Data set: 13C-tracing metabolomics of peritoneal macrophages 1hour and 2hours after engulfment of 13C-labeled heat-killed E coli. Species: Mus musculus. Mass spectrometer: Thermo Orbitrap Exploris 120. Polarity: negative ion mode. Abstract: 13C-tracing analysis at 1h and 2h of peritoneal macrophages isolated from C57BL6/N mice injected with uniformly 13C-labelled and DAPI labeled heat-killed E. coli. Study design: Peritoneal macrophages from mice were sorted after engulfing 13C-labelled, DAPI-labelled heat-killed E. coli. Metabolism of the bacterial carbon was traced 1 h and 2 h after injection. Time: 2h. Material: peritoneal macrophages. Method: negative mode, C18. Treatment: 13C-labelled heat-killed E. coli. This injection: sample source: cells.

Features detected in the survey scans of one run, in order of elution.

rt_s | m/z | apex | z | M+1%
141 | 669.299 | 1.9e5 | - | -
141 | 276.054 | 1.9e5 | - | -
141 | 686.973 | 1.9e5 | - | -
141 | 173.046 | 1.7e5 | - | -
141 | 467.298 | 1.7e5 | - | -
141 | 327.180 | 1.7e5 | - | -
141 | 775.548 | 1.6e5 | - | -
141 | 623.215 | 1.5e5 | - | -
141 | 392.292 | 1.1e5 | - | -
141 | 411.234 | 5.3e5 | - | -
141 | 312.172 | 5.0e5 | - | -
141 | 365.249 | 4.5e5 | - | -
141 | 415.211 | 3.1e5 | - | -
141 | 638.985 | 2.9e5 | - | -
141 | 447.245 | 2.7e5 | - | -
141 | 701.513 | 2.5e5 | - | -
141 | 134.865 | 2.3e5 | - | -
141 | 93.824 | 2.1e5 | - | -
141 | 199.007 | 2.0e5 | - | -
141 | 309.174 | 1.9e5 | - | -
141 | 755.527 | 1.7e5 | - | -
141 | 864.573 | 1.7e5 | - | -
141 | 351.196 | 1.6e5 | - | -
141 | 295.228 | 1.5e5 | - | -
141 | 815.564 | 1.5e5 | - | -
141 | 149.995 | 1.5e5 | - | -
141 | 125.900 | 1.3e5 | - | -
141 | 417.172 | 5.7e5 | - | -
141 | 809.556 | 3.0e5 | - | -
141 | 171.103 | 2.0e5 | - | -
141 | 255.088 | 1.7e5 | - | -
141 | 92.928 | 1.6e5 | - | -
141 | 632.493 | 3.6e5 | - | -
141 | 375.309 | 3.3e5 | - | -
141 | 345.174 | 2.9e5 | - | -
141 | 564.250 | 2.7e5 | - | -
141 | 654.980 | 2.6e5 | - | -
141 | 180.034 | 1.8e5 | - | -
142 | 116.926 | 3.3e5 | - | -
142 | 381.241 | 2.7e5 | - | -
142 | 419.169 | 2.4e5 | - | -
142 | 93.824 | 2.1e5 | - | -
142 | 160.937 | 1.4e5 | - | -
142 | 491.191 | 5.3e5 | - | -
142 | 326.188 | 4.8e5 | - | -
142 | 798.559 | 3.1e5 | - | -
142 | 712.486 | 2.2e5 | - | -
142 | 837.578 | 1.6e5 | - | -
142 | 499.250 | 1.5e5 | - | -
142 | 80.002 | 1.2e5 | - | -
142 | 919.443 | 6.0e5 | 1 | 72
142 | 825.538 | 5.0e5 | 1 | 35
142 | 103.040 | 4.0e5 | - | -
142 | 91.281 | 3.8e5 | - | -
142 | 204.881 | 2.9e5 | - | -
142 | 380.248 | 1.6e5 | - | -
142 | 443.268 | 1.5e5 | - | -
142 | 343.177 | 5.5e5 | - | -
142 | 402.141 | 3.0e5 | - | -
142 | 93.021 | 2.1e5 | - | -
142 | 121.030 | 2.0e5 | - | -
142 | 603.353 | 1.8e5 | - | -
142 | 746.535 | 1.6e5 | - | -
143 | 95.280 | 5.3e5 | - | -
143 | 95.392 | 2.2e5 | - | -
143 | 366.218 | 5.4e5 | - | -
143 | 340.203 | 3.5e5 | - | -
143 | 757.503 | 2.6e5 | 1 | 49
143 | 137.941 | 2.6e5 | - | -
143 | 93.949 | 2.3e5 | - | -
143 | 72.993 | 1.9e5 | - | -
143 | 698.973 | 1.8e5 | - | -
143 | 88.004 | 1.6e5 | - | -
143 | 128.035 | 1.3e5 | - | -
143 | 299.259 | 6.5e5 | 1 | 27
143 | 98.171 | 6.0e5 | - | -
143 | 505.375 | 5.9e5 | 1 | 36
143 | 213.186 | 4.9e5 | - | -
143 | 774.537 | 4.0e5 | - | -
143 | 236.096 | 3.0e5 | - | -
143 | 98.283 | 2.8e5 | - | -
143 | 519.258 | 1.8e5 | - | -
143 | 338.237 | 1.5e5 | - | -
143 | 901.594 | 1.4e5 | - | -
144 | 335.236 | 2.4e5 | - | -
144 | 509.337 | 2.1e5 | - | -
144 | 429.245 | 1.8e5 | - | -
144 | 774.560 | 3.9e5 | - | -
144 | 478.294 | 2.2e5 | - | -
144 | 409.262 | 2.5e5 | - | -
144 | 94.981 | 2.2e5 | - | -
144 | 673.563 | 1.9e5 | - | -
144 | 94.925 | 1.8e5 | - | -
144 | 88.503 | 6.4e5 | - | -
144 | 719.487 | 6.1e5 | - | -
144 | 867.539 | 4.4e5 | 1 | 56
144 | 895.443 | 3.5e5 | - | -
144 | 493.188 | 3.2e5 | - | -
144 | 367.246 | 3.2e5 | - | -
144 | 807.503 | 2.6e5 | - | -
144 | 738.508 | 2.4e5 | - | -
144 | 398.258 | 2.3e5 | - | -
144 | 543.482 | 2.3e5 | - | -
144 | 551.363 | 2.0e5 | - | -
144 | 313.165 | 1.7e5 | - | -
144 | 504.211 | 1.5e5 | - | -
144 | 307.205 | 1.4e5 | - | -
144 | 677.449 | 1.3e5 | - | -
144 | 366.165 | 1.3e5 | - | -
145 | 345.168 | 6.1e5 | - | -
145 | 297.244 | 5.5e5 | - | -
145 | 337.143 | 4.4e5 | - | -
145 | 369.268 | 4.3e5 | - | -
145 | 893.555 | 4.3e5 | 1 | 53
145 | 97.328 | 3.4e5 | - | -
145 | 455.278 | 2.7e5 | - | -
145 | 699.479 | 2.0e5 | - | -
145 | 824.574 | 1.5e5 | - | -
145 | 750.544 | 1.4e5 | - | -
145 | 372.294 | 1.1e5 | - | -
145 | 91.282 | 6.5e5 | - | -
145 | 185.028 | 5.0e5 | - | -
145 | 743.487 | 3.3e5 | - | -
145 | 375.309 | 3.3e5 | - | -
145 | 91.394 | 2.9e5 | - | -
145 | 110.976 | 2.4e5 | - | -
145 | 509.386 | 2.3e5 | - | -
145 | 522.222 | 1.9e5 | - | -
145 | 921.458 | 1.8e5 | - | -
145 | 343.181 | 1.7e5 | - | -
145 | 467.276 | 1.5e5 | - | -
145 | 598.370 | 1.4e5 | - | -
145 | 470.287 | 1.4e5 | - | -
145 | 331.284 | 1.3e5 | - | -
145 | 135.042 | 1.0e5 | - | -
145 | 115.040 | 9.8e4 | - | -
145 | 106.041 | 4.2e5 | - | -
145 | 83.025 | 3.5e5 | - | -
145 | 389.336 | 1.6e5 | - | -
145 | 136.899 | 1.4e5 | - | -
145 | 365.227 | 1.4e5 | - | -
146 | 447.236 | 5.9e5 | - | -
146 | 146.997 | 3.0e5 | - | -
146 | 91.317 | 2.8e5 | - | -
146 | 602.483 | 1.8e5 | - | -
146 | 93.824 | 1.6e5 | - | -
146 | 586.532 | 1.5e5 | - | -
146 | 333.220 | 1.5e5 | - | -
146 | 701.539 | 1.4e5 | - | -
146 | 160.038 | 1.4e5 | - | -
146 | 332.174 | 1.2e5 | - | -
146 | 417.209 | 1.0e5 | - | -
146 | 585.360 | 5.7e5 | - | -
146 | 399.252 | 4.8e5 | - | -
146 | 82.834 | 3.1e5 | - | -
146 | 369.301 | 2.9e5 | - | -
146 | 761.557 | 2.3e5 | - | -
146 | 665.317 | 2.2e5 | - | -
146 | 492.192 | 2.2e5 | - | -
146 | 762.561 | 2.1e5 | - | -
146 | 341.161 | 2.0e5 | - | -
146 | 673.481 | 1.7e5 | - | -
146 | 848.650 | 1.7e5 | - | -
146 | 752.560 | 1.5e5 | - | -
146 | 95.504 | 1.4e5 | - | -
146 | 369.268 | 5.3e5 | - | -
146 | 820.562 | 3.2e5 | - | -
146 | 375.278 | 3.2e5 | - | -
146 | 539.326 | 2.1e5 | - | -
146 | 712.988 | 2.1e5 | - | -
146 | 587.355 | 2.0e5 | - | -
146 | 365.241 | 1.4e5 | - | -
146 | 612.386 | 1.3e5 | - | -
146 | 805.579 | 1.3e5 | - | -
146 | 518.263 | 1.3e5 | - | -
147 | 85.724 | 6.5e5 | - | -
147 | 789.527 | 1.8e5 | - | -
147 | 255.088 | 1.8e5 | - | -
147 | 299.202 | 2.6e5 | - | -
147 | 185.075 | 1.7e5 | - | -
147 | 555.482 | 1.6e5 | - | -
147 | 507.191 | 1.6e5 | - | -
147 | 758.498 | 1.5e5 | - | -
147 | 437.247 | 4.1e5 | - | -
147 | 389.283 | 1.9e5 | - | -
147 | 112.999 | 1.9e5 | - | -
147 | 85.948 | 1.8e5 | - | -
147 | 513.238 | 1.5e5 | - | -
147 | 66.010 | 1.5e5 | - | -
147 | 202.076 | 1.4e5 | - | -
147 | 149.994 | 1.4e5 | - | -
147 | 369.241 | 1.2e5 | - | -
147 | 225.186 | 2.3e5 | - | -
147 | 382.263 | 1.9e5 | - | -
148 | 84.009 | 5.6e5 | - | -
148 | 91.394 | 3.3e5 | - | -
148 | 444.262 | 3.1e5 | - | -
148 | 793.503 | 2.5e5 | - | -
148 | 723.516 | 1.8e5 | - | -
148 | 439.244 | 1.4e5 | - | -
